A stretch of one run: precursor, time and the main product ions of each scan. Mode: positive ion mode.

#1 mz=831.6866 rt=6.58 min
msms = [(104.107, 12), (133.081, 11), (158.093, 11), (184.071, 100), (237.139, 11), (245.065, 11), (254.106, 13), (264.260, 11), (265.279, 12), (279.197, 12), (283.014, 11), (291.163, 11), (315.151, 12), (321.168, 11), (351.174, 10), (383.045, 16), (404.833, 12), (426.263, 10), (448.085, 14), (467.018, 13), (495.770, 13), (500.597, 14), (514.154, 11), (520.153, 12), (522.022, 10), (552.521, 11), (564.907, 11), (565.058, 11), (577.291, 15), (591.514, 10), (613.558, 11), (626.541, 17), (706.834, 11), (743.943, 14), (829.300, 13), (829.675, 11)]

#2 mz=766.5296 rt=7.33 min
msms = [(86.097, 20), (111.861, 15), (113.130, 12), (133.848, 17), (151.068, 14), (177.109, 12), (184.074, 100), (210.081, 15), (263.233, 12), (277.135, 15), (291.234, 21), (295.153, 13), (335.261, 16), (347.181, 13), (347.252, 13), (351.226, 15), (365.100, 12), (365.267, 12), (367.138, 13), (371.159, 15), (385.883, 13), (389.232, 14), (407.237, 13), (420.317, 14), (420.998, 13), (438.227, 13), (478.263, 16), (479.029, 16), (491.118, 13), (494.899, 13), (496.346, 12), (515.829, 16), (556.496, 15), (749.512, 14), (761.116, 16), (764.607, 15)]

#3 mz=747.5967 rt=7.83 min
msms = [(86.092, 10), (89.062, 10), (104.119, 8), (125.000, 9), (133.088, 8), (138.052, 10), (164.952, 8), (168.064, 11), (175.091, 8), (184.072, 100), (185.075, 16), (194.996, 8), (205.103, 8), (209.076, 8), (215.074, 9), (264.261, 13), (310.308, 8), (321.245, 8), (323.201, 8), (331.118, 9), (350.270, 8), (351.211, 8), (366.141, 9), (380.295, 10), (386.279, 8), (407.260, 8), (447.328, 8), (579.279, 8), (603.532, 10), (605.550, 62), (605.681, 10), (606.552, 16), (606.611, 11), (611.207, 8), (616.602, 12), (635.625, 8)]

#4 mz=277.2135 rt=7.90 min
msms = [(121.028, 27), (131.057, 6), (139.072, 11), (146.061, 8), (147.000, 13), (147.064, 12), (149.022, 100), (150.024, 17), (167.037, 11), (174.059, 10), (175.060, 20), (186.004, 16), (189.071, 13), (191.056, 11), (202.091, 13), (232.173, 11), (234.103, 13), (235.126, 11), (264.092, 10), (277.211, 17)]

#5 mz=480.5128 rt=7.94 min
msms = [(77.046, 7), (109.097, 7), (110.073, 8), (117.151, 8), (121.062, 10), (128.081, 10), (132.099, 10), (137.043, 10), (148.121, 7), (160.971, 8), (184.073, 8), (187.144, 11), (202.029, 8), (227.109, 7), (233.195, 7), (243.065, 9), (250.132, 8), (254.242, 8), (256.263, 8), (257.264, 9), (258.284, 9), (259.281, 13), (279.825, 11), (334.728, 9), (353.248, 7), (361.172, 8), (363.294, 8), (370.815, 7), (377.154, 9), (384.303, 8), (436.311, 7), (455.263, 7), (464.513, 10), (465.525, 9), (478.133, 10), (480.514, 100)]

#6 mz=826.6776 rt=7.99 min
msms = [(82.101, 5), (84.042, 5), (96.045, 5), (99.079, 5), (126.051, 6), (138.053, 5), (168.072, 7), (184.073, 100), (185.075, 6), (186.077, 8), (204.084, 5), (252.272, 7), (253.267, 5), (264.270, 19), (282.281, 5), (292.244, 5), (364.360, 5), (366.141, 5), (426.325, 5), (446.232, 5), (463.054, 5), (563.557, 5), (565.515, 6), (614.643, 5), (616.606, 12), (629.606, 6), (630.385, 5), (635.616, 5), (646.612, 6), (689.643, 9), (690.641, 6), (809.663, 6), (810.672, 6), (822.646, 5), (823.650, 8), (824.652, 5)]

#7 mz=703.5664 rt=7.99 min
msms = [(86.093, 7), (95.083, 6), (125.002, 7), (147.107, 7), (153.171, 9), (169.070, 7), (177.119, 9), (184.074, 100), (206.055, 7), (223.092, 7), (258.207, 7), (291.232, 12), (304.258, 8), (307.052, 7), (327.188, 7), (333.242, 7), (335.219, 10), (337.125, 8), (338.192, 8), (349.233, 7), (371.160, 6), (375.233, 8), (379.343, 7), (381.196, 6), (389.272, 7), (392.316, 18), (393.263, 6), (393.324, 9), (423.264, 7), (450.998, 6), (563.543, 17), (603.541, 6), (603.580, 7), (605.556, 13), (606.557, 8), (616.641, 6)]

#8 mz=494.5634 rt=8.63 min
msms = [(78.884, 6), (97.065, 7), (100.110, 9), (107.047, 7), (113.056, 6), (119.984, 7), (121.064, 5), (133.097, 5), (136.086, 5), (159.085, 5), (167.045, 6), (184.070, 7), (204.188, 6), (209.039, 6), (225.130, 5), (270.321, 11), (271.284, 6), (272.879, 7), (287.205, 7), (297.075, 7), (301.152, 7), (314.266, 5), (317.113, 5), (352.192, 7), (378.437, 5), (396.248, 5), (424.365, 7), (425.049, 5), (429.367, 5), (447.358, 5), (449.303, 7), (453.234, 6), (478.537, 5), (479.463, 6), (492.379, 9), (494.566, 100)]

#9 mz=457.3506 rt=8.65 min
msms = [(86.099, 10), (106.084, 9), (118.086, 11), (121.063, 11), (121.102, 10), (124.086, 9), (125.062, 17), (141.006, 9), (149.097, 9), (149.136, 11), (150.065, 13), (154.080, 11), (162.070, 24), (164.078, 9), (181.121, 14), (191.215, 15), (192.181, 10), (193.108, 10), (229.121, 11), (231.050, 10), (239.084, 9), (251.209, 12), (269.080, 11), (271.165, 13), (283.319, 12), (292.094, 11), (316.914, 13), (321.236, 10), (325.375, 9), (344.291, 13), (345.269, 10), (353.147, 9), (421.357, 10), (454.495, 15), (455.503, 10), (457.352, 100)]

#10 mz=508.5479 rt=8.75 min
msms = [(89.056, 16), (97.004, 19), (106.078, 16), (118.082, 13), (121.097, 21), (132.099, 14), (140.065, 29), (144.132, 20), (184.075, 16), (199.143, 14), (225.112, 16), (254.279, 14), (255.143, 16), (256.230, 17), (256.271, 26), (256.300, 14), (257.135, 14), (258.283, 17), (275.156, 14), (275.196, 13), (282.331, 13), (284.294, 17), (287.316, 13), (298.124, 17), (298.313, 13), (326.243, 13), (340.358, 13), (347.233, 15), (360.254, 13), (364.386, 13), (369.179, 15), (369.267, 16), (369.332, 15), (474.311, 14), (492.553, 20), (508.553, 100)]

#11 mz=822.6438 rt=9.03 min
msms = [(109.098, 7), (128.940, 8), (138.057, 8), (144.086, 8), (168.038, 7), (184.071, 100), (185.076, 10), (186.106, 10), (206.045, 9), (208.155, 8), (221.181, 8), (233.762, 8), (264.272, 12), (283.999, 21), (303.984, 9), (305.982, 19), (306.980, 9), (307.004, 10), (367.378, 8), (382.372, 9), (383.025, 8), (403.138, 7), (417.330, 8), (422.234, 8), (455.169, 7), (475.392, 8), (489.328, 9), (522.603, 7), (529.278, 8), (632.624, 8), (642.569, 10), (642.604, 7), (646.606, 8), (766.630, 8), (819.685, 7), (822.641, 43)]

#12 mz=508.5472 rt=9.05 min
msms = [(85.098, 5), (88.074, 5), (98.064, 6), (121.062, 5), (128.077, 5), (138.099, 5), (143.122, 5), (151.038, 7), (152.137, 7), (163.150, 6), (171.118, 6), (184.074, 7), (207.212, 6), (216.029, 5), (238.998, 7), (242.282, 5), (254.282, 9), (256.263, 14), (257.271, 6), (270.309, 11), (279.888, 6), (282.319, 10), (283.169, 6), (298.330, 8), (318.285, 6), (319.332, 6), (333.173, 7), (361.345, 6), (366.145, 7), (370.333, 6), (379.323, 5), (415.319, 7), (492.557, 8), (505.379, 5), (507.008, 5), (508.549, 100)]

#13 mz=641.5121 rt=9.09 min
msms = [(109.103, 11), (118.089, 12), (121.102, 13), (141.124, 9), (189.165, 12), (204.086, 10), (229.115, 13), (247.117, 11), (252.272, 13), (267.264, 9), (279.201, 10), (283.254, 22), (305.219, 12), (311.022, 13), (319.223, 10), (321.197, 11), (337.280, 20), (338.279, 24), (339.292, 25), (340.290, 11), (341.319, 11), (342.310, 10), (355.325, 13), (359.253, 17), (361.262, 10), (372.740, 10), (419.331, 12), (576.550, 12), (578.367, 10), (598.604, 10), (603.533, 17), (604.534, 26), (628.584, 10), (639.541, 10), (639.599, 12), (641.510, 100)]

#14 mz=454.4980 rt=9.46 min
msms = [(95.081, 12), (105.071, 9), (120.089, 13), (121.101, 12), (128.043, 10), (132.105, 12), (135.116, 9), (137.124, 11), (147.082, 14), (181.081, 11), (184.073, 10), (185.137, 12), (186.218, 9), (188.929, 12), (198.218, 12), (198.238, 15), (201.027, 11), (206.195, 11), (211.148, 12), (217.926, 14), (226.252, 19), (228.916, 9), (230.136, 11), (231.250, 12), (240.269, 10), (254.280, 31), (263.136, 10), (286.312, 9), (303.274, 9), (319.300, 11), (373.353, 10), (389.220, 9), (406.260, 10), (407.284, 10), (409.860, 13), (454.497, 100)]

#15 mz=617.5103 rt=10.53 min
msms = [(99.083, 16), (101.069, 13), (111.088, 16), (117.088, 19), (124.084, 19), (125.131, 13), (137.152, 16), (177.125, 11), (195.138, 12), (216.058, 13), (234.064, 13), (242.174, 13), (252.288, 12), (262.258, 15), (262.744, 14), (264.278, 39), (282.292, 14), (284.266, 25), (291.231, 12), (291.300, 13), (311.197, 14), (313.275, 15), (314.276, 14), (319.262, 12), (321.247, 12), (334.274, 13), (337.096, 12), (341.016, 11), (361.267, 13), (365.309, 11), (434.163, 13), (471.424, 11), (572.435, 14), (614.492, 12), (615.518, 13), (617.510, 100)]

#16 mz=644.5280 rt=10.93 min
msms = [(80.959, 27), (81.065, 48), (105.067, 36), (111.091, 35), (125.089, 30), (127.140, 27), (130.159, 30), (132.097, 36), (135.077, 32), (143.077, 38), (145.103, 31), (160.150, 27), (179.000, 33), (181.091, 35), (195.105, 34), (199.182, 27), (207.135, 29), (207.215, 27), (210.087, 30), (247.164, 27), (262.254, 59), (264.271, 100), (267.228, 28), (274.181, 32), (284.269, 35), (292.226, 35), (292.318, 33), (305.247, 29), (339.290, 41), (360.367, 33), (362.279, 40), (431.392, 39), (508.541, 35), (641.502, 34), (642.583, 70), (644.532, 98)]

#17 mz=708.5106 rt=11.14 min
msms = [(95.081, 9), (121.062, 12), (125.000, 11), (133.081, 11), (143.165, 11), (184.072, 100), (185.080, 12), (204.139, 10), (207.121, 9), (232.137, 12), (246.146, 12), (249.140, 15), (260.166, 13), (271.152, 12), (284.195, 10), (285.181, 10), (289.251, 12), (331.162, 10), (334.208, 13), (340.300, 13), (495.265, 9), (532.287, 9), (551.329, 32), (553.340, 12), (564.463, 9), (564.522, 15), (565.555, 10), (607.087, 10), (607.387, 83), (608.393, 33), (608.577, 13), (663.457, 46), (664.444, 32), (666.443, 10), (667.262, 13), (705.626, 10)]

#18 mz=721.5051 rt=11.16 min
msms = [(89.058, 10), (124.019, 8), (145.119, 7), (183.984, 9), (184.071, 100), (185.076, 6), (213.108, 7), (227.195, 8), (266.254, 6), (282.274, 8), (288.186, 7), (296.123, 7), (319.997, 7), (347.177, 9), (366.206, 7), (426.131, 9), (432.420, 6), (454.508, 7), (482.527, 8), (495.269, 13), (504.291, 7), (552.320, 20), (563.495, 7), (577.523, 22), (578.518, 15), (579.544, 13), (607.388, 18), (608.386, 17), (609.392, 11), (627.528, 8), (636.061, 10), (663.458, 17), (668.484, 7), (675.285, 7), (718.765, 7), (719.479, 7)]

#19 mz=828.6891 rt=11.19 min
msms = [(124.082, 13), (132.110, 15), (159.115, 15), (163.095, 19), (164.116, 13), (165.080, 15), (165.114, 36), (166.094, 33), (183.924, 14), (184.072, 62), (212.917, 13), (247.242, 29), (252.272, 18), (253.276, 14), (264.269, 100), (264.321, 15), (265.270, 21), (282.282, 20), (504.362, 57), (594.332, 14), (618.626, 31), (619.615, 21), (630.619, 57), (631.628, 16), (632.631, 20), (648.629, 32), (649.636, 16), (650.642, 15), (663.448, 21), (668.648, 22), (675.626, 15), (689.629, 15), (772.537, 15), (810.688, 40), (811.678, 35), (812.687, 20)]

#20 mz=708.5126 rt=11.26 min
msms = [(133.085, 4), (184.074, 11), (495.265, 35), (496.269, 24), (497.269, 5), (551.330, 58), (552.333, 17), (553.331, 10), (607.392, 100), (608.396, 37), (609.398, 7), (643.532, 4), (663.455, 85), (664.457, 35), (665.462, 17), (708.506, 6)]

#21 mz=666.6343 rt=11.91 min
msms = [(56.005, 10), (88.906, 8), (101.069, 9), (175.149, 7), (211.206, 7), (229.042, 8), (252.268, 27), (253.271, 11), (257.782, 8), (260.163, 9), (264.268, 100), (264.309, 15), (265.268, 46), (266.274, 10), (282.280, 8), (283.271, 9), (297.277, 7), (299.309, 7), (318.299, 7), (330.276, 9), (339.288, 7), (365.365, 8), (366.376, 7), (384.384, 11), (415.338, 7), (429.383, 7), (485.331, 7), (523.622, 7), (559.550, 8), (581.419, 7), (600.599, 7), (616.628, 7), (629.597, 11), (630.608, 10), (632.621, 8), (664.614, 9)]

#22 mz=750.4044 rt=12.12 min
msms = [(81.065, 11), (123.118, 11), (154.122, 9), (172.113, 10), (184.070, 60), (195.174, 10), (202.094, 9), (221.139, 12), (223.139, 14), (231.071, 9), (249.017, 9), (260.176, 12), (264.276, 9), (280.294, 11), (283.274, 11), (310.114, 8), (310.321, 10), (406.326, 8), (472.214, 10), (482.522, 8), (485.217, 9), (513.312, 9), (522.577, 8), (560.371, 10), (588.511, 11), (605.549, 15), (606.551, 36), (606.589, 15), (631.447, 10), (693.346, 9), (709.378, 100), (710.380, 63), (711.380, 51), (712.383, 23), (714.412, 10), (746.605, 12)]

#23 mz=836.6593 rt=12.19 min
msms = [(124.086, 10), (136.051, 8), (158.096, 10), (184.072, 8), (211.221, 7), (229.151, 7), (241.142, 7), (273.119, 10), (283.023, 15), (305.987, 8), (312.198, 8), (349.206, 11), (359.071, 6), (371.103, 7), (372.111, 7), (385.297, 6), (388.241, 10), (430.089, 10), (448.271, 8), (463.212, 7), (469.213, 7), (473.429, 8), (500.229, 9), (565.404, 7), (601.492, 7), (606.529, 8), (610.849, 9), (611.552, 9), (667.529, 7), (675.591, 6), (690.668, 10), (719.464, 7), (777.601, 8), (820.532, 7), (833.585, 7), (836.662, 100)]

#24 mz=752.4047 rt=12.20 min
msms = [(86.102, 8), (89.051, 8), (111.116, 8), (119.084, 7), (124.082, 7), (128.106, 7), (161.130, 8), (163.112, 7), (165.083, 8), (184.071, 17), (247.127, 7), (260.162, 7), (261.167, 10), (426.785, 7), (469.290, 8), (497.325, 6), (500.295, 8), (546.530, 7), (573.487, 7), (588.522, 8), (611.554, 7), (613.544, 8), (655.306, 6), (685.599, 8), (708.988, 7), (709.381, 100), (710.381, 23), (711.376, 40), (712.383, 28), (713.379, 10), (732.387, 8), (735.462, 7), (749.523, 6), (749.975, 7), (750.421, 7), (750.511, 7)]

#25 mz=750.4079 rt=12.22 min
msms = [(70.941, 8), (121.064, 7), (163.109, 9), (164.014, 7), (164.083, 7), (166.124, 9), (184.073, 33), (227.199, 9), (247.233, 11), (248.212, 8), (267.261, 8), (271.214, 7), (289.197, 8), (291.233, 8), (300.287, 9), (335.256, 9), (351.868, 8), (361.270, 7), (454.499, 9), (503.453, 7), (605.557, 14), (606.559, 14), (606.705, 7), (607.551, 14), (627.503, 11), (627.548, 7), (635.496, 9), (654.258, 7), (673.283, 7), (679.834, 8), (707.333, 8), (709.385, 100), (710.383, 34), (711.380, 59), (712.387, 28), (747.570, 10)]

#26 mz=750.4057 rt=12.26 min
msms = [(95.081, 7), (98.980, 8), (123.116, 7), (151.148, 7), (153.092, 7), (158.053, 8), (165.167, 7), (166.111, 7), (177.157, 7), (184.075, 7), (185.072, 7), (209.137, 7), (220.109, 7), (228.162, 7), (287.232, 7), (337.176, 7), (383.278, 7), (523.623, 7), (605.550, 10), (605.676, 8), (606.559, 23), (607.566, 9), (607.625, 7), (611.591, 7), (622.557, 8), (632.577, 7), (633.604, 7), (709.380, 100), (709.479, 7), (710.384, 67), (710.511, 7), (711.381, 56), (711.533, 9), (712.383, 34), (713.379, 7), (747.260, 7)]

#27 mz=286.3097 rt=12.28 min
msms = [(52.927, 14), (86.095, 17), (91.902, 15), (92.936, 15), (100.078, 14), (106.062, 16), (110.079, 17), (119.080, 16), (120.074, 16), (124.083, 39), (141.074, 15), (146.058, 29), (147.068, 31), (149.125, 16), (163.119, 16), (171.095, 15), (173.098, 15), (175.062, 79), (176.065, 16), (186.054, 100), (188.069, 51), (192.247, 19), (197.075, 15), (200.106, 15), (201.072, 25), (202.088, 19), (203.087, 15), (203.107, 15), (211.111, 16), (215.086, 15), (216.134, 14), (217.091, 15), (227.140, 20), (240.111, 15), (247.208, 16), (256.179, 14)]

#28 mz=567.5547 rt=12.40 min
msms = [(86.093, 13), (101.064, 10), (121.095, 11), (125.082, 14), (126.051, 11), (132.102, 11), (174.122, 10), (178.995, 10), (200.062, 10), (236.241, 11), (237.244, 14), (243.261, 10), (264.192, 12), (264.269, 100), (264.322, 12), (265.272, 23), (266.283, 11), (273.264, 12), (277.212, 10), (280.302, 11), (282.285, 14), (282.310, 12), (283.261, 10), (283.285, 20), (299.131, 11), (310.311, 10), (327.201, 11), (357.329, 11), (410.356, 10), (411.399, 11), (438.440, 11), (510.563, 13), (532.540, 10), (548.536, 21), (550.553, 13), (564.610, 21)]

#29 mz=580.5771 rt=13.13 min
msms = [(66.096, 13), (85.029, 13), (98.070, 17), (101.068, 100), (102.072, 16), (108.053, 12), (111.112, 12), (117.067, 10), (131.073, 11), (175.060, 12), (182.120, 10), (228.968, 10), (241.018, 12), (253.926, 11), (254.286, 19), (259.115, 13), (268.295, 12), (270.328, 11), (283.285, 9), (296.295, 16), (301.208, 13), (350.359, 12), (352.185, 11), (382.248, 9), (394.399, 15), (405.274, 12), (481.499, 12), (492.547, 15), (516.290, 10), (536.573, 18), (545.457, 10), (560.320, 15), (562.624, 10), (563.317, 11), (577.469, 11), (580.576, 14)]

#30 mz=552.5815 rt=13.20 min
msms = [(135.081, 9), (138.064, 12), (182.080, 9), (210.002, 13), (224.009, 11), (244.176, 11), (245.990, 12), (264.263, 10), (268.062, 10), (273.727, 13), (290.198, 9), (298.354, 15), (299.193, 8), (299.341, 10), (309.089, 8), (309.195, 9), (310.080, 8), (330.201, 10), (342.155, 9), (347.930, 11), (379.161, 12), (379.211, 13), (386.191, 10), (399.953, 8), (479.246, 10), (488.358, 8), (497.241, 8), (509.541, 9), (516.298, 9), (531.774, 11), (534.592, 13), (545.884, 10), (550.300, 10), (550.628, 100), (550.710, 11), (550.745, 10)]

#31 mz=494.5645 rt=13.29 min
msms = [(86.095, 8), (109.082, 5), (121.099, 7), (132.991, 6), (155.103, 5), (183.122, 7), (184.074, 8), (185.075, 6), (187.000, 6), (190.981, 10), (199.067, 7), (211.050, 7), (222.905, 6), (226.059, 7), (226.938, 6), (228.940, 7), (242.254, 7), (243.025, 7), (243.286, 7), (247.114, 5), (252.262, 6), (265.272, 6), (270.893, 6), (276.136, 8), (286.306, 7), (292.076, 6), (293.216, 6), (299.963, 6), (313.174, 6), (329.053, 6), (331.097, 6), (338.191, 7), (366.738, 7), (373.983, 7), (431.813, 7), (494.565, 100)]

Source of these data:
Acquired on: maXis
Run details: run type: blank
Project: WinCF pH Experiments
Tags: cystic fibrosis
